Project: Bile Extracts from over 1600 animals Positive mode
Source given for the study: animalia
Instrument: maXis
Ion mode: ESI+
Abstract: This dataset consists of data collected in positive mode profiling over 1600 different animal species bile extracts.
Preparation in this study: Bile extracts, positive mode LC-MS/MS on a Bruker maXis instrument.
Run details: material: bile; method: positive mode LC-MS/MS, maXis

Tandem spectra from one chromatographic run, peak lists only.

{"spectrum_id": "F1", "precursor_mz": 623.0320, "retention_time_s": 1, "masses": [125.989,289.940,331.953,351.960,353.953,393.971,395.969,413.979,415.972,455.988,457.986,475.993,477.990,478.982,540.008,541.008,558.017,623.033], "heights": [0.05,0.06,0.11,0.10,0.05,0.22,0.06,0.12,0.16,0.15,0.07,0.27,0.39,0.05,1.00,0.12,0.33,0.97]}

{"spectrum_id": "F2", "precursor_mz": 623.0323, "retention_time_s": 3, "masses": [269.934,287.945,289.942,331.950,333.947,351.958,393.969,413.974,415.973,455.985,457.979,475.996,477.989,478.985,540.005,541.007,558.018,623.032], "heights": [0.04,0.05,0.07,0.12,0.04,0.11,0.22,0.15,0.17,0.19,0.06,0.21,0.39,0.06,1.00,0.11,0.31,0.89]}

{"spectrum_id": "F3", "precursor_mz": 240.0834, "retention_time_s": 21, "masses": [129.099,135.085,136.099,137.068,137.104,149.105,153.104,165.101,166.111,177.098,179.118,181.099,182.078,195.111,196.069,196.103,205.111,225.118], "heights": [0.08,0.10,0.24,0.08,0.09,0.32,0.16,1.00,0.10,0.15,0.12,0.15,0.08,0.90,0.09,0.11,0.08,0.09]}

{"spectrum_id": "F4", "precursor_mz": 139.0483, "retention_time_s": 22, "masses": [95.056,102.047,103.052,104.055,110.035,119.044,121.039,121.063,122.067,137.046], "heights": [0.05,0.09,1.00,0.05,0.11,0.05,0.33,0.62,0.11,0.20]}

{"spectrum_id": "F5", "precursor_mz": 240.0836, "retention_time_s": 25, "masses": [121.065,122.066,135.090,147.067,148.060,149.105,155.074,161.111,163.080,165.100,179.120,181.094,194.120,195.111,196.096,207.113,223.128,240.085], "heights": [0.27,0.55,1.00,0.37,0.25,0.41,0.33,0.38,0.28,0.95,0.40,0.41,0.27,0.92,0.53,0.30,0.29,0.50]}

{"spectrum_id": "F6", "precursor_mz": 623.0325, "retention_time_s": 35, "masses": [258.109,280.095,289.940,331.950,351.961,373.959,393.969,413.976,415.969,455.986,457.971,475.994,477.994,540.006,541.009,558.017,559.033,623.031], "heights": [0.06,0.10,0.08,0.12,0.07,0.06,0.24,0.10,0.14,0.21,0.06,0.19,0.32,0.95,0.13,0.27,0.06,1.00]}

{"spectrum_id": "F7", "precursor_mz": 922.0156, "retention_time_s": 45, "masses": [124.994,185.957,204.087,258.107,260.111,280.094,296.064,310.975,316.967,332.953,380.080,404.121,428.841,677.945,790.008,790.956,830.099,922.013], "heights": [0.03,0.03,0.02,0.16,0.02,0.14,0.12,0.02,0.02,0.02,0.03,0.02,0.02,0.03,0.02,0.02,0.02,1.00]}

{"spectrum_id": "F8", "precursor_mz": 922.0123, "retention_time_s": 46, "masses": [136.057,205.015,258.107,280.069,280.096,296.043,296.067,330.162,360.176,366.111,380.122,495.887,548.110,551.111,620.254,677.985,789.983,922.013], "heights": [0.03,0.03,0.10,0.04,0.07,0.03,0.04,0.03,0.03,0.03,0.03,0.03,0.03,0.03,0.03,0.04,0.03,1.00]}

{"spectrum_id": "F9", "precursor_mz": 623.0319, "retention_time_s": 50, "masses": [289.943,329.958,331.955,333.946,351.958,393.968,413.974,415.974,455.985,457.985,475.994,477.989,478.982,540.006,541.009,558.015,559.018,623.034], "heights": [0.07,0.06,0.16,0.06,0.12,0.26,0.15,0.16,0.20,0.08,0.23,0.41,0.06,1.00,0.12,0.37,0.05,0.91]}

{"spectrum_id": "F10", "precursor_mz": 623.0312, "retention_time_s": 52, "masses": [269.938,287.947,289.941,329.953,331.953,351.961,393.971,413.975,415.968,455.986,457.984,475.992,477.990,478.998,540.004,541.006,558.018,623.034], "heights": [0.06,0.06,0.08,0.06,0.13,0.15,0.28,0.14,0.15,0.21,0.09,0.23,0.43,0.06,1.00,0.15,0.35,0.91]}

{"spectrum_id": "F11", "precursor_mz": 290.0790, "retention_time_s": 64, "masses": [128.102,148.079,154.097,175.102,176.082,177.048,177.086,178.095,184.089,191.048,194.071,199.072,233.065,258.056,273.119,288.103,288.147,290.077], "heights": [0.09,0.10,0.21,0.09,1.00,0.11,0.86,0.34,0.09,0.14,0.09,0.09,0.10,0.21,0.29,0.09,0.09,0.15]}

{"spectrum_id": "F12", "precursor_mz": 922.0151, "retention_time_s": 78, "masses": [247.942,252.136,258.104,299.158,421.040,450.141,500.120,505.282,527.078,619.143,677.941,677.983,789.985,922.009], "heights": [0.01,0.01,0.02,0.01,0.01,0.02,0.01,0.01,0.01,0.01,0.02,0.02,0.02,1.00]}
